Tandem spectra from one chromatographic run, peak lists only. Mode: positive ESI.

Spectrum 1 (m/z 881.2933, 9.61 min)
471.104   9999; 473.102   6396; 472.107   2257; 474.106   1432;
172.117   1256; 475.102   1197; 286.037   547; 362.928   547;
270.021   474; 128.142   381; 471.477   327; 173.118   323;
476.089   313

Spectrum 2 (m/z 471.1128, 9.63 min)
172.116   9999; 468.538   8625; 116.052   6720; 469.291   6249;
173.120   2938; 128.142   2876; 268.025   2843; 226.954   2751;
469.542   2156; 197.887   1844; 133.086   1656; 285.213   1656;
311.330   1656; 372.180   1625; 429.332   1625; 404.691   1593;
185.021   1562; 270.020   1531; 285.108   1500; 336.919   1469;
303.075   1438; 303.120   1407

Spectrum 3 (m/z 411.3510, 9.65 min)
409.222   9999; 352.279   8675; 371.163   8311; 226.952   8190;
278.090   8074; 391.338   6988; 407.089   6866; 320.860   6745;
409.336   6745; 409.779   6745; 157.115   6624; 315.264   6508;
363.833   6387; 183.166   6265; 247.026   5901; 353.063   5664;
373.168   5543; 251.225   5421; 195.115   5060; 210.124   5060;
156.141   4939; 173.082   4939

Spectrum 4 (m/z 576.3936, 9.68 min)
574.407   9999; 573.906   7136; 573.433   5426; 573.843   3760;
226.954   3204; 574.479   2778; 403.308   2564; 441.891   2478;
402.270   2222; 551.313   2222; 573.327   2222; 562.309   2179;
572.033   2179; 315.233   2136; 371.162   2050; 540.338   2050;
205.047   2009; 407.277   2009; 133.089   1966; 144.074   1966;
193.191   1966; 232.131   1966

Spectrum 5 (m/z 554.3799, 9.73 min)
551.355   9999; 551.887   4651; 552.358   3155; 417.237   2891;
423.362   2359; 358.286   2293; 550.627   2293; 184.894   2126;
302.220   1994; 424.320   1994; 251.130   1926; 518.834   1827;
543.383   1795; 265.186   1761; 552.663   1695; 395.366   1627;
544.376   1627; 380.281   1595; 518.334   1595; 137.128   1528;
337.252   1528; 513.266   1495

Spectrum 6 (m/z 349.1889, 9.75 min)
347.169   9999; 249.198   9825; 191.907   8948; 237.880   8594;
278.163   8420; 333.201   8245; 264.170   7892; 175.111   7368;
243.952   7194; 331.315   7194; 347.269   7015; 218.174   6840;
220.931   6840; 312.785   6840; 280.041   6666; 283.893   6666;
347.093   6666; 287.310   6492; 185.037   6312

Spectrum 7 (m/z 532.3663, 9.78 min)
276.165   9999; 277.168   9548; 265.196   9245; 530.300   8788;
465.224   8336; 521.861   7879; 97.102   7731; 327.949   7731;
462.345   7576; 158.971   7422; 517.480   7422; 529.807   7274;
289.154   6971; 251.165   6816; 421.232   6668; 454.964   6668;
511.512   6668; 518.237   6668; 529.880   6365; 123.109   6211;
358.772   6211; 521.349   6211

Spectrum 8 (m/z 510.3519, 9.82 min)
508.582   9999; 508.325   7368; 507.330   6266; 507.296   5256;
507.804   3395; 210.112   2997; 373.214   2720; 507.857   2477;
508.381   2477; 472.113   1804; 139.146   1713; 447.950   1713;
232.130   1682; 478.380   1682; 172.961   1620; 124.082   1590;
495.388   1590; 500.367   1590; 97.102   1559; 473.104   1559;
256.302   1528; 276.162   1528

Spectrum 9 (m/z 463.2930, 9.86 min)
463.293   9999; 461.440   4353; 386.249   4082; 409.102   3877;
385.432   3808; 255.252   3606; 235.111   3469; 242.286   3469;
128.963   3401; 175.013   3401; 341.207   3264; 155.141   3130;
270.311   3130; 206.094   3061; 311.305   2993; 308.905   2925;
351.703   2925; 405.299   2788; 333.314   2654; 376.210   2654;
461.763   2654; 142.960   2585

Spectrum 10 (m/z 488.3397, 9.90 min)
485.793   9999; 485.293   9008; 486.773   6373; 486.804   6044;
173.024   4725; 216.921   4616; 486.281   4616; 350.022   4504;
351.203   4504; 422.152   4504; 477.832   4504; 478.833   4504;
341.240   4396; 448.789   4396; 353.280   4284; 444.194   4175;
485.685   4175; 345.233   4067; 275.145   3955; 422.953   3955;
455.321   3955; 426.336   3846

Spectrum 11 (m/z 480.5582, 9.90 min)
480.552   9999; 477.358   4226; 188.111   2629; 384.027   2441;
247.208   2301; 466.182   2301; 442.300   2113; 97.110   2065;
137.135   2065; 415.165   2065; 242.288   1971; 477.424   1971;
226.958   1877; 189.079   1737; 227.183   1737; 365.227   1691;
387.650   1691; 413.286   1691; 478.323   1691; 419.132   1643;
256.293   1503; 441.296   1455

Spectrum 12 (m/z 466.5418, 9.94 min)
466.535   9999; 463.283   759; 463.778   463; 226.954   385;
464.188   238; 151.002   197; 286.028   197; 158.964   180;
243.294   180; 464.308   180; 232.123   174; 399.284   167;
426.352   167; 464.778   167; 451.436   163; 239.236   160;
275.273   160; 435.252   160; 464.266   160; 149.125   157;
400.284   157; 463.346   153

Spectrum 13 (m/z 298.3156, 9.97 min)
296.154   9999; 282.216   9685; 244.272   8591; 205.021   8437;
195.107   7810; 252.893   7183; 184.892   7029; 295.307   6875;
147.113   6715; 193.194   6248; 164.990   5937; 191.092   5780;
284.185   5780; 118.111   5624; 230.213   5624; 191.136   5467;
296.295   5000

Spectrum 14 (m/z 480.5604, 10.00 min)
477.164   9999; 228.270   6752; 444.816   6623; 175.950   6495;
351.331   5842; 441.297   5714; 478.791   5714; 217.104   5583;
402.238   5583; 448.782   5583; 276.878   5454; 418.713   5454;
195.121   5323; 423.216   5195; 478.534   5195; 253.061   4676;
313.272   4676; 366.895   4676; 249.045   4545; 419.238   4545;
441.323   4545

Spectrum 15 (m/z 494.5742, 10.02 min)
494.568   9999; 226.954   1128; 242.283   406; 362.924   275;
492.554   275; 492.807   211; 270.318   206; 492.392   198;
294.942   184; 492.304   179; 430.892   168; 243.127   166;
463.279   163; 491.301   160; 360.962   155; 243.176   152;
478.480   152; 469.286   150; 158.969   144; 460.474   139;
265.962   136; 491.260   136

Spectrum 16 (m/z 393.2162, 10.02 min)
393.213   9999; 168.152   749; 311.903   679; 204.085   652;
223.057   652; 349.269   652; 391.130   652; 271.042   596;
120.992   583; 378.290   583; 390.342   583; 213.207   555;
226.947   555; 252.941   555; 341.233   555; 335.214   541;
242.941   499; 391.350   499; 209.125   485; 362.196   485;
391.212   485; 158.960   361

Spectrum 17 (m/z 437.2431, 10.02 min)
437.239   9999; 434.298   1969; 435.405   1185; 434.397   994;
434.208   879; 185.024   861; 107.048   841; 208.205   841;
265.032   841; 351.144   841; 435.199   822; 149.031   803;
287.034   765; 298.796   765; 197.102   746; 359.135   688;
403.324   688; 435.297   688

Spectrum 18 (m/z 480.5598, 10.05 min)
153.053   9999; 353.188   9999; 237.070   9784; 339.682   9570;
141.016   9362; 214.175   9362; 267.153   9148; 315.157   9148;
437.270   8933; 478.231   8933; 207.100   8719; 425.981   8719;
478.500   8719; 445.308   8511; 474.314   8511; 124.124   8297;
129.991   8297; 365.206   8297; 437.333   8297; 397.374   8082;
435.321   8082; 477.320   8082

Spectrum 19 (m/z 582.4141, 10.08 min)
579.342   9999; 226.946   9032; 145.085   5085; 286.850   4297;
375.944   4121; 517.405   4033; 167.073   3947; 180.063   3947;
186.012   3859; 305.187   3771; 308.882   3771; 579.563   3595;
580.627   3595; 420.903   3507; 176.067   3333; 579.774   3333;
206.124   3245; 379.916   3245; 443.902   3245; 548.850   3245;
283.319   3157; 435.748   3157

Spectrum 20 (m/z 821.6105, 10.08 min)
163.111   9999; 216.923   9150; 273.050   8812; 404.913   8812;
645.291   8812; 209.123   8474; 759.558   8474; 269.228   8136;
305.249   8136; 345.249   8136; 200.949   7963; 457.273   7963;
209.993   7625; 398.230   7625; 402.985   7453; 745.460   7115;
406.039   6949; 757.454   6949; 781.852   6949; 737.527   6777;
417.900   6611; 615.429   6611

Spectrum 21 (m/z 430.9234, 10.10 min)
226.950   9999; 158.966   2087; 428.258   1565; 429.312   1543;
340.882   1456; 311.288   1413; 228.955   1369; 149.031   1196;
123.040   1087; 362.924   935; 371.165   935; 385.148   913;
416.246   913; 419.141   913; 204.101   848; 172.108   826;
312.305   826; 429.238   826; 177.106   804; 282.041   804;
309.271   804; 227.950   761

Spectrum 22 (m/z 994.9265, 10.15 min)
522.598   9999; 523.600   5112; 524.604   2220; 226.953   1733;
719.858   1318; 518.379   845; 359.209   802; 859.719   788;
408.932   731; 893.958   716; 466.551   702; 927.444   702;
158.963   659; 429.183   659; 495.299   659; 582.880   659;
134.090   644; 195.095   644; 294.934   644; 500.512   630;
520.576   616; 720.815   616

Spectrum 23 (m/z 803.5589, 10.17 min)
413.267   9999; 414.267   2827; 301.142   714; 302.151   700;
362.926   555; 415.270   519; 283.223   469; 410.473   462;
397.180   454; 801.455   454; 430.908   433; 275.877   390;
366.207   339; 332.225   332; 382.122   332; 158.963   317;
171.003   317; 498.914   317; 505.290   317; 664.972   317;
243.945   310; 247.135   303

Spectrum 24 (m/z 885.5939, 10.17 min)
494.564   9999; 495.299   5288; 413.267   2636; 495.568   1793;
496.303   1758; 226.949   1406; 414.263   1388; 265.964   1283;
497.317   1195; 294.941   1107; 885.586   1072; 815.505   984;
184.901   967; 611.272   931; 412.299   914; 388.253   897;
492.563   897; 613.327   879; 581.241   843; 701.801   843;
395.160   791; 756.586   791

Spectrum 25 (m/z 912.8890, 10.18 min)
522.597   9999; 523.602   4436; 226.954   1369; 524.595   1022;
909.647   973; 184.983   817; 650.941   793; 109.029   613;
579.268   589; 519.459   577; 316.204   565; 388.853   553;
495.292   553; 870.371   553; 145.059   541; 270.981   541;
158.966   529; 475.216   529; 559.235   529; 773.830   529;
219.057   517; 265.968   517

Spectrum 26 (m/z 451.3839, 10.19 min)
413.264   9999; 414.267   1456; 381.329   1206; 449.274   1162;
180.075   809; 283.265   809; 413.344   794; 139.150   765;
167.184   765; 448.287   750; 449.201   735; 371.173   706;
396.208   706; 243.060   691; 383.222   691; 226.950   662;
175.115   647; 381.292   632; 446.139   632; 329.184   618;
337.105   618; 385.223   618

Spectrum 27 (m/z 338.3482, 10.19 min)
304.301   9999; 198.189   8279; 272.870   8124; 268.258   7652;
205.199   7497; 181.082   7341; 184.170   7341; 121.101   6559;
156.155   6559; 322.319   6403; 296.298   6093; 150.135   5937;
125.134   5626; 149.134   5626; 269.094   5626; 323.322   5626;
156.135   5468; 221.223   5155; 321.313   4062

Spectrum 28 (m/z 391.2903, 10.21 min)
149.023   9999; 389.176   5843; 389.260   3240; 243.945   2328;
389.148   2238; 389.097   2099; 150.040   2054; 356.065   2054;
372.243   2054; 245.155   1963; 259.093   1917; 305.242   1872;
226.944   1826; 331.676   1826; 157.101   1781; 216.926   1781;
355.333   1734

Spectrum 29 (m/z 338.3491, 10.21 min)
321.314   9999; 303.303   7917; 125.135   2986; 109.103   2876;
123.118   2439; 197.187   2137; 212.198   2137; 135.002   2109;
142.126   1836; 286.914   1672; 322.319   1672; 155.152   1617;
177.175   1617; 287.160   1589; 254.255   1507; 198.187   1480;
240.240   1480; 209.229   1425; 247.263   1425; 165.168   1370;
191.099   1370; 299.293   1370

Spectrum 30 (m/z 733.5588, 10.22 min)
226.951   9999; 731.528   7986; 731.452   4599; 729.525   3276;
347.189   3104; 362.924   3047; 200.098   2989; 475.263   2932;
149.135   2817; 731.409   2817; 251.044   2643; 294.931   2643;
323.226   2643; 394.289   2643; 430.920   2587; 650.417   2587;
376.012   2530; 562.721   2530; 305.952   2471; 389.299   2471;
404.209   2471; 397.330   2415

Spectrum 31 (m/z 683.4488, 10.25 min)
320.891   9999; 613.409   9422; 158.980   8653; 651.891   8653;
663.438   8653; 671.989   8653; 283.980   8461; 332.217   8461;
581.799   8461; 253.044   8268; 135.113   8076; 337.128   8076;
226.952   7884; 242.977   7884; 405.198   7884; 614.449   7884;
269.868   7692; 442.885   7692; 503.364   7692; 639.443   7692;
667.543   7692; 426.265   7499

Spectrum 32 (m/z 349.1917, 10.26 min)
347.125   9999; 347.217   8071; 347.170   5413; 347.260   4402;
346.115   4219; 211.116   4129; 266.301   4129; 281.070   4129;
305.260   3671; 163.154   3579

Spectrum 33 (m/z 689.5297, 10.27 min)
158.966   9999; 228.013   8779; 107.093   7075; 140.074   7075;
363.186   6708; 686.422   6708; 188.097   6587; 274.253   6340;
668.623   6219; 352.358   6098; 687.459   5977; 216.928   5856;
292.931   5856; 686.962   5856; 431.919   5488; 556.883   5488;
343.156   5367; 363.227   5367; 587.378   5367; 430.919   5246;
641.592   5246; 301.213   5121

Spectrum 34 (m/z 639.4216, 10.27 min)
569.312   9999; 117.071   9330; 540.427   9163; 637.367   8660;
226.954   8494; 502.908   8494; 361.890   8328; 430.931   8328;
214.107   8162; 431.762   8162; 262.896   7829; 283.264   7829;
421.377   7497; 428.283   7165; 149.015   6998; 355.187   6998;
439.866   6998; 583.455   6998; 571.293   6827; 636.717   6661;
299.072   6495; 192.107   6329

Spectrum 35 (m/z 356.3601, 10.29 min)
338.344   9999; 142.111   8055; 209.039   7497; 325.328   7497;
156.139   7361; 159.102   7084; 310.748   6387; 103.060   6250;
114.097   5693; 119.075   5557; 321.306   5557; 178.094   5276;
291.199   5276; 218.922   5000; 354.181   4859

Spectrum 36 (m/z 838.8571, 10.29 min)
226.948   9999; 362.923   3713; 566.881   2751; 702.858   2318;
430.909   1728; 772.476   1277; 158.965   1041; 325.051   1022;
243.959   1002; 162.049   982; 227.961   982; 268.933   982;
701.469   943; 774.583   943; 195.119   923; 139.075   904;
704.840   904; 703.853   884; 706.622   884; 294.947   864;
745.924   864; 472.895   845

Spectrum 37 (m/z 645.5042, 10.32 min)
241.071   9999; 643.431   9827; 559.348   9488; 577.445   9488;
216.925   8982; 507.803   8810; 220.941   8472; 261.120   8472;
510.987   8305; 612.907   8133; 388.211   7627; 158.967   7455;
378.886   7455; 507.135   7455; 643.561   7455; 226.951   7288;
439.367   7288; 628.487   7288; 641.942   7288; 320.864   6777;
440.419   6777; 561.911   6777

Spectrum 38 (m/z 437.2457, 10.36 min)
233.928   9999; 417.271   9480; 355.068   7932; 349.678   6899;
217.196   6723; 231.059   6723; 320.855   6552; 434.283   6380;
435.293   6380; 225.072   6208; 395.357   6208; 419.334   6208;
303.123   6037; 435.266   4309

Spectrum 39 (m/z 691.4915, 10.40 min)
689.517   9999; 158.962   6183; 389.162   5417; 311.300   5343;
226.951   5039; 688.482   4275; 186.161   4044; 684.882   3968;
195.103   3892; 252.926   3892; 203.113   3816; 482.779   3740;
511.849   3740; 430.910   3664; 474.322   3664; 581.307   3664;
129.986   3435; 286.321   3435; 486.911   3435; 356.862   3207;
388.173   3128; 441.319   3128

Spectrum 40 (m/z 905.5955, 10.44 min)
627.281   9999; 226.953   6806; 567.260   6415; 903.565   5195;
628.284   4919; 498.900   3357; 626.270   2895; 634.885   2551;
770.837   2046; 430.917   1999; 158.964   1678; 568.261   1678;
362.934   1517; 566.898   1471; 420.887   1426; 703.873   1379;
281.053   1356; 702.861   1333; 492.269   1265; 456.828   1196;
441.403   1127; 578.530   1127

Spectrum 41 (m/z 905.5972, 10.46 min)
627.281   9999; 226.952   6199; 903.566   5718; 770.863   5118;
430.914   3797; 628.281   3556; 158.969   3221; 566.880   3148;
626.272   3100; 634.863   2883; 567.258   2618; 568.265   2547;
629.285   2523; 702.863   2355; 498.897   2331; 362.930   1898;
480.543   1874; 522.597   1682; 902.655   1490; 626.840   1466;
569.265   1442; 346.989   1273

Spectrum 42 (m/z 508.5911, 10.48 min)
226.955   9999; 306.899   9388; 158.967   8783; 505.322   7649;
464.518   7044; 441.296   6345; 199.091   4955; 485.857   4955;
506.291   4609; 506.335   4174; 262.905   4086; 365.848   4086;
371.167   4086; 441.340   4086; 492.518   4086; 307.147   4001;
475.271   4001; 262.883   3913; 470.356   3913; 505.421   3913;
200.104   3825; 464.248   3825

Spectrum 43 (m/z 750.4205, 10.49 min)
709.378   9999; 711.380   7460; 710.384   2776; 158.966   1946;
712.384   1929; 746.839   1438; 447.906   1201; 747.527   1201;
747.402   1185; 683.422   1100; 709.494   947; 259.077   931;
717.568   914; 418.286   897; 748.872   880; 575.484   863;
583.478   863; 347.226   778; 709.256   778; 199.095   762;
411.211   762; 665.462   762

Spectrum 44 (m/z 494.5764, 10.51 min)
226.950   9999; 491.294   2970; 492.549   2316; 430.918   2126;
362.926   1989; 158.964   1907; 292.972   1525; 451.356   1471;
167.145   1444; 492.297   1444; 363.739   1417; 490.359   1417;
243.299   1390; 492.468   1390; 165.178   1363; 219.100   1335;
266.116   1335; 387.425   1308; 453.786   1281; 488.413   1281;
492.781   1281; 166.162   1253

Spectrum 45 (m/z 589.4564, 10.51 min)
463.305   9999; 173.078   9851; 525.294   9851; 573.403   9400;
215.084   8210; 270.136   8210; 554.369   8063; 199.100   7908;
105.078   7612; 574.404   7612; 240.267   7316; 587.457   7316;
227.175   7165; 520.311   7013; 166.090   6866; 387.288   6866;
453.931   6718; 418.128   6566; 569.472   6566; 574.371   6566;
111.047   6418; 286.223   6418

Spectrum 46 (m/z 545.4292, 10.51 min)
293.147   9999; 481.270   9247; 543.413   7737; 233.022   6234;
456.819   5913; 347.202   5589; 135.004   5482; 188.066   5482;
430.914   5482; 275.133   5268; 385.172   5268; 375.202   5051;
480.245   4944; 503.230   4944; 542.436   4944; 270.238   4837;
342.283   4731; 543.307   4731; 419.273   4624; 232.918   4513;
329.195   4513; 509.315   4513

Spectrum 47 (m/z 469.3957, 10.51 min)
466.529   9999; 467.536   5516; 172.114   3832; 265.968   2462;
467.250   1807; 184.896   1652; 144.073   1527; 197.973   1527;
450.399   1527; 324.185   1464; 427.288   1464; 193.071   1434;
405.121   1402; 411.155   1402; 149.132   1308; 116.057   1246;
441.286   1246; 467.177   1246; 129.986   1153; 286.045   1122;
288.024   1122; 306.886   1122

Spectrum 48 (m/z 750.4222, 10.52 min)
709.381   9999; 711.381   5864; 710.385   2737; 226.947   1985;
712.381   1835; 653.330   1173; 693.345   1022; 709.066   1022;
748.521   947; 747.506   902; 325.175   887; 694.357   857;
685.420   842; 748.485   842; 683.435   827; 712.276   797;
746.911   752; 747.843   752; 323.859   722; 362.914   722;
482.574   722; 515.881   722

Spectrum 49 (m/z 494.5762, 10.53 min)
226.955   9999; 270.326   5109; 492.549   5057; 491.301   4622;
294.938   3588; 427.302   3426; 335.776   3154; 489.839   3154;
378.880   2937; 429.189   2772; 483.938   2772; 158.018   2664;
271.144   2610; 158.962   2555; 424.806   2555; 492.273   2555;
179.881   2500; 243.078   2500; 272.312   2500; 357.146   2392;
382.194   2337; 425.213   2284

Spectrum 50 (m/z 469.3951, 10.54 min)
467.534   9999; 466.534   8599; 172.115   7149; 265.964   5646;
226.951   4676; 427.284   4515; 159.972   3602; 175.157   3173;
467.337   3065; 404.357   3011; 173.114   2957; 455.267   2688;
197.976   2473; 247.097   2473; 428.275   2473; 345.068   2365;
466.429   2311; 266.968   2150; 385.145   2042; 156.138   1988;
201.048   1988; 336.911   1988

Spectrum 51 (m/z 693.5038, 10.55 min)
690.790   9999; 691.550   8302; 226.951   7265; 656.148   5753;
690.504   5753; 671.383   5283; 439.924   5188; 537.299   5188;
158.966   5095; 555.935   5000; 173.159   4904; 242.932   4904;
311.299   4811; 157.104   4716; 418.946   4527; 488.774   4527;
150.137   4435; 134.081   4244; 339.308   4244; 689.526   4244;
309.278   4151; 486.941   4151

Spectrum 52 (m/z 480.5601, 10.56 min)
441.298   9999; 442.298   3977; 478.275   2983; 215.265   2873;
218.865   2596; 177.114   2487; 474.794   2487; 478.234   2487;
54.943   2431; 217.278   2431; 407.239   2375; 228.235   2265;
284.328   2265; 478.814   2155; 456.402   2100; 242.115   2044;
252.882   2044; 371.163   2044; 439.273   2044; 446.274   1988;
249.876   1934; 256.297   1934

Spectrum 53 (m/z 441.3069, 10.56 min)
439.281   9999; 189.017   8695; 170.094   7391; 301.154   7249;
232.120   6960; 302.991   6960; 434.822   6813; 299.131   6524;
438.240   6234; 403.829   6087; 98.096   5945; 312.221   5945;
306.893   5798; 250.994   5509; 257.111   5362; 355.379   5362;
404.273   5362; 399.232   5220; 399.259   5073; 439.230   3914;
439.349   3480

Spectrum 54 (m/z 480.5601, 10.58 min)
441.295   9999; 135.121   2007; 421.412   1858; 477.328   1858;
242.286   1821; 311.886   1821; 133.061   1746; 243.289   1746;
411.727   1672; 477.367   1672; 442.137   1635; 185.076   1560;
303.915   1560; 419.242   1523; 408.238   1486; 443.358   1486;
478.376   1486; 440.273   1449; 477.280   1449; 166.087   1413;
478.325   1375; 240.260   1338

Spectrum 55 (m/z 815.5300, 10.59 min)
399.220   9999; 226.944   9609; 272.949   7919; 540.906   7660;
813.442   7398; 786.519   7139; 748.171   7008; 777.543   6622;
135.105   6360; 221.089   6360; 158.957   5711; 343.218   5711;
302.979   5580; 442.300   5580; 485.281   5580; 271.976   5453;
345.281   5453; 409.292   5453; 430.905   5190; 552.387   5190;
136.122   5063; 269.194   5063

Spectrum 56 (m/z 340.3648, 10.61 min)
255.085   9999; 130.160   9368; 295.168   9368; 283.117   8952;
338.339   8329; 135.001   8121; 321.313   8121; 278.177   7913;
136.013   7290; 218.246   7290

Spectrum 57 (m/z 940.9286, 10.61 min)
522.593   9999; 523.595   3696; 226.949   1637; 524.606   845;
523.340   633; 265.960   602; 504.245   581; 936.558   581;
97.025   570; 934.807   560; 498.889   539; 579.120   517;
626.453   517; 525.398   496; 508.444   486; 338.973   475;
401.948   475; 427.890   475; 566.889   475; 158.966   464;
471.377   464; 938.937   464

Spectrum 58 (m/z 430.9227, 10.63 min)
226.952   9999; 429.316   1791; 227.961   1316; 158.965   1139;
415.248   909; 312.298   882; 418.990   732; 294.936   679;
320.865   665; 157.995   651; 184.887   624; 90.980   611;
150.879   611; 309.274   570; 393.298   570; 362.927   543;
202.900   529; 310.142   529; 175.068   516; 429.176   516;
226.028   502; 428.369   502

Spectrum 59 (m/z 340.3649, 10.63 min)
338.333   9999; 301.150   9415; 243.298   7645; 277.959   7452;
338.157   7452; 267.259   7057

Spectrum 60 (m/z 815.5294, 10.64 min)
813.606   9999; 813.453   8500; 226.953   8378; 811.600   8003;
634.867   7623; 480.549   7502; 150.129   7249; 158.971   7249;
362.938   6874; 399.209   6752; 351.984   6625; 643.099   6625;
270.977   6499; 737.657   6499; 406.957   6251; 214.113   6002;
306.896   5876; 812.665   5749; 321.168   5627; 325.049   5501;
442.300   5501; 498.914   5374

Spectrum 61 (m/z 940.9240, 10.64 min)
522.596   9999; 523.597   5605; 524.603   1009; 265.961   569;
520.564   545; 226.957   537; 298.921   504; 277.080   456;
441.301   439; 592.273   431; 257.079   407; 527.332   407;
310.114   399; 502.367   399; 243.957   391; 327.990   382;
244.924   374; 706.688   374; 158.965   366; 498.917   366;
511.416   366; 634.877   366

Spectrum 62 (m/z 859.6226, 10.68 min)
441.297   9999; 442.299   4250; 443.302   1095; 226.954   510;
315.157   510; 316.172   334; 522.601   334; 439.286   315;
482.320   315

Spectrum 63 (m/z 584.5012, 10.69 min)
441.318   9999; 582.384   7665; 567.460   5839; 554.889   5034;
447.919   4890; 171.065   4670; 226.953   4453; 130.027   4013;
549.335   3940; 315.188   3869; 555.428   3796; 316.186   3650;
91.056   3503; 442.319   3503; 404.997   3430; 441.394   3430;
266.284   3139; 379.996   3139; 523.593   3139; 581.633   3139;
243.938   2993; 330.293   2993

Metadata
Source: Cyanobacteria
MS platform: maXis
Preparation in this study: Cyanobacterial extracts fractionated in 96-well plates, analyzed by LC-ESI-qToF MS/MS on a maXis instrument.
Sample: method: LC-ESI-qToF MS/MS, maXis
Title: Cyanobacteria
